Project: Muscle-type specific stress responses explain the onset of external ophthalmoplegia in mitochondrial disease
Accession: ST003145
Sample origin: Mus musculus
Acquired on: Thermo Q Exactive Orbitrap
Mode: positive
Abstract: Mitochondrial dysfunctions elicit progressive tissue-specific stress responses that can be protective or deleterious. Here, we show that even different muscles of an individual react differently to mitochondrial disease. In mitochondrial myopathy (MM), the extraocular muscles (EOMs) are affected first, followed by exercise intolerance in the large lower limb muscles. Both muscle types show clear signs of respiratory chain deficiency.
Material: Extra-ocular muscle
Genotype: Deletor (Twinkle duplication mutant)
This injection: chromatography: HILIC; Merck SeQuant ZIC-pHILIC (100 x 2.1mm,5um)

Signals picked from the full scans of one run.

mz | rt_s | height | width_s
114.059 | 358 | 2.0e5 | 15
152.022 | 358 | 2.0e5 | 15
85.028 | 358 | 1.2e5 | 25
147.121 | 358 | 9.2e4 | 30
86.071 | 359 | 4.8e5 | 18
114.098 | 359 | 3.0e5 | 9
172.119 | 359 | 1.4e5 | 34
371.315 | 359 | 1.3e5 | 41
57.034 | 359 | 1.1e5 | 29
255.144 | 360 | 1.1e6 | 20
218.150 | 360 | 2.1e5 | 20
217.014 | 360 | 9.6e4 | 19
113.937 | 360 | 9.0e4 | 8
166.073 | 361 | 8.7e5 | 20
366.152 | 361 | 2.9e5 | 14
368.202 | 361 | 2.5e5 | 16
143.082 | 361 | 1.3e5 | 22
219.137 | 361 | 1.2e5 | 26
325.154 | 362 | 5.4e5 | 23
58.065 | 362 | 3.1e5 | 33
222.112 | 362 | 1.6e5 | 90
181.053 | 362 | 1.4e5 | 25
118.082 | 362 | 1.1e5 | 15
200.201 | 362 | 9.8e4 | 46
201.052 | 364 | 1.8e5 | 15
168.065 | 364 | 1.6e5 | 16
372.186 | 364 | 1.2e5 | 9
277.126 | 364 | 9.9e4 | 15
115.073 | 364 | 9.3e4 | 15
242.113 | 365 | 9.7e5 | 13
119.070 | 365 | 8.8e5 | 5
231.160 | 365 | 4.6e5 | 27
70.065 | 365 | 1.7e5 | 8
83.049 | 365 | 1.5e5 | 5
251.128 | 365 | 1.1e5 | 17
229.119 | 365 | 1.0e5 | 14
148.133 | 365 | 1.0e5 | 15
166.078 | 366 | 2.7e5 | 7
144.175 | 366 | 2.7e5 | 29
237.087 | 366 | 1.7e5 | 14
175.108 | 366 | 1.3e5 | 17
250.140 | 366 | 1.3e5 | 16
229.061 | 366 | 1.1e5 | 32
210.134 | 366 | 1.0e5 | 26
265.139 | 366 | 1.0e5 | 23
229.191 | 366 | 8.9e4 | 14
229.143 | 367 | 5.4e5 | 28
252.125 | 367 | 4.3e5 | 9
72.081 | 367 | 3.5e5 | 12
229.139 | 367 | 1.7e5 | 26
174.076 | 367 | 1.4e5 | 8
229.246 | 367 | 1.1e5 | 23
166.050 | 367 | 1.1e5 | 16
186.093 | 367 | 1.0e5 | 13
417.115 | 367 | 9.6e4 | 10
400.177 | 367 | 9.1e4 | 16
230.152 | 368 | 5.7e5 | 27
476.229 | 368 | 2.3e5 | 10
205.047 | 368 | 1.5e5 | 17
131.070 | 368 | 1.5e5 | 16
244.190 | 368 | 9.6e4 | 19
472.175 | 368 | 8.8e4 | 12
420.222 | 369 | 2.5e5 | 10
185.121 | 369 | 1.4e5 | 19
303.071 | 369 | 1.1e5 | 8
582.194 | 369 | 9.5e4 | 6
103.054 | 371 | 7.7e5 | 6
394.199 | 371 | 3.3e5 | 17
404.218 | 371 | 3.0e5 | 23
393.202 | 371 | 1.1e5 | 16
214.180 | 371 | 1.1e5 | 63
75.044 | 371 | 1.1e5 | 15
136.076 | 371 | 1.1e5 | 28
120.102 | 371 | 1.0e5 | 20
172.170 | 371 | 1.0e5 | 33
523.225 | 372 | 4.6e5 | 14
229.164 | 372 | 4.3e5 | 23
72.081 | 372 | 2.9e5 | 6
149.081 | 372 | 1.7e5 | 19
232.129 | 372 | 1.6e5 | 14
239.103 | 372 | 1.4e5 | 15
262.618 | 372 | 1.4e5 | 10
328.177 | 372 | 1.3e5 | 12
245.119 | 372 | 1.0e5 | 32
281.147 | 372 | 9.1e4 | 18
184.118 | 373 | 1.5e6 | 19
332.170 | 373 | 1.2e6 | 15
118.065 | 373 | 5.3e5 | 18
190.086 | 373 | 4.3e5 | 16
331.165 | 373 | 2.7e5 | 12
410.217 | 373 | 2.2e5 | 9
229.064 | 373 | 1.0e5 | 18
590.279 | 373 | 1.0e5 | 9
57.288 | 373 | 9.4e4 | 22
71.049 | 374 | 1.2e6 | 8
298.167 | 374 | 1.2e6 | 39
328.150 | 374 | 6.5e5 | 14
131.049 | 374 | 6.4e5 | 16
207.113 | 374 | 5.8e5 | 16
167.083 | 374 | 5.5e5 | 18
297.170 | 374 | 3.2e5 | 37
58.065 | 374 | 2.4e5 | 7
91.054 | 374 | 1.7e5 | 10
107.049 | 374 | 1.4e5 | 16
77.038 | 374 | 1.4e5 | 16
127.075 | 374 | 9.4e4 | 12
131.045 | 375 | 8.0e5 | 15
103.054 | 375 | 7.6e5 | 7
318.191 | 375 | 4.6e5 | 32
262.116 | 375 | 4.3e5 | 15
88.039 | 375 | 3.7e5 | 14
93.070 | 375 | 2.7e5 | 12
137.075 | 375 | 1.9e5 | 10
377.174 | 375 | 1.6e5 | 18
206.102 | 375 | 1.4e5 | 20
209.117 | 375 | 1.4e5 | 12
205.028 | 375 | 1.3e5 | 14
79.054 | 375 | 9.9e4 | 14
216.159 | 375 | 9.1e4 | 9
280.144 | 376 | 5.0e5 | 28
166.144 | 376 | 2.5e5 | 14
226.082 | 376 | 1.9e5 | 16
215.139 | 376 | 1.5e5 | 20
172.206 | 376 | 1.4e5 | 46
82.065 | 376 | 1.4e5 | 33
250.051 | 376 | 1.1e5 | 43
126.022 | 376 | 1.1e5 | 20
113.035 | 376 | 1.0e5 | 23
447.222 | 378 | 8.4e5 | 19
149.060 | 378 | 5.6e5 | 19
144.081 | 378 | 4.8e5 | 20
222.054 | 378 | 3.4e5 | 16
245.077 | 378 | 2.5e5 | 21
164.037 | 378 | 2.2e5 | 16
166.028 | 378 | 2.0e5 | 14
275.171 | 378 | 1.6e5 | 13
216.232 | 378 | 1.3e5 | 21
329.154 | 378 | 1.1e5 | 16
146.027 | 378 | 1.1e5 | 19
80.049 | 378 | 1.1e5 | 33
122.088 | 378 | 1.1e5 | 19
166.102 | 378 | 9.2e4 | 15
189.073 | 379 | 4.5e5 | 28
166.098 | 379 | 2.0e5 | 16
137.086 | 379 | 1.9e5 | 20
299.258 | 379 | 9.3e4 | 18
101.060 | 380 | 1.7e6 | 14
160.097 | 380 | 1.1e6 | 30
83.049 | 380 | 1.1e6 | 13
166.081 | 380 | 1.1e6 | 11
91.054 | 380 | 1.6e5 | 9
391.284 | 380 | 1.4e5 | 32
330.060 | 381 | 1.6e6 | 15
445.223 | 381 | 9.6e5 | 20
302.160 | 381 | 7.5e5 | 16
166.031 | 381 | 1.8e5 | 16
236.141 | 381 | 1.8e5 | 13
448.225 | 381 | 1.5e5 | 16
402.193 | 381 | 1.3e5 | 21
410.155 | 381 | 1.0e5 | 11
178.107 | 381 | 1.0e5 | 21
262.133 | 381 | 9.9e4 | 20
82.053 | 382 | 1.5e6 | 21
263.130 | 382 | 3.4e5 | 32
112.076 | 382 | 2.4e5 | 28
277.184 | 382 | 1.2e5 | 26
203.082 | 382 | 1.2e5 | 14
283.129 | 382 | 9.8e4 | 21
221.092 | 383 | 1.9e5 | 15
311.101 | 383 | 1.5e5 | 18
237.054 | 383 | 1.0e5 | 13
71.049 | 385 | 1.6e6 | 25
159.063 | 385 | 6.1e5 | 19
227.139 | 385 | 3.7e5 | 39
126.066 | 385 | 2.8e5 | 18
155.111 | 385 | 2.8e5 | 30
253.144 | 385 | 1.4e5 | 22
276.181 | 386 | 1.0e6 | 22
362.086 | 386 | 9.2e5 | 16
89.060 | 386 | 3.3e5 | 32
303.121 | 386 | 3.2e5 | 18
246.134 | 386 | 1.5e5 | 42
161.100 | 386 | 1.1e5 | 25
98.060 | 386 | 9.5e4 | 34
76.039 | 386 | 9.4e4 | 49
319.096 | 387 | 1.7e5 | 30
295.124 | 387 | 1.7e5 | 13
269.124 | 387 | 1.7e5 | 18
383.207 | 387 | 1.3e5 | 27
281.140 | 388 | 1.9e6 | 36
384.203 | 388 | 4.4e5 | 23
330.123 | 388 | 2.4e5 | 28
105.074 | 388 | 2.2e5 | 28
301.139 | 388 | 1.3e5 | 19
159.076 | 389 | 4.4e5 | 20
139.098 | 389 | 2.7e5 | 26
138.043 | 392 | 8.2e5 | 5
254.141 | 392 | 4.3e5 | 29
237.114 | 392 | 2.3e5 | 25
148.133 | 392 | 1.1e5 | 13
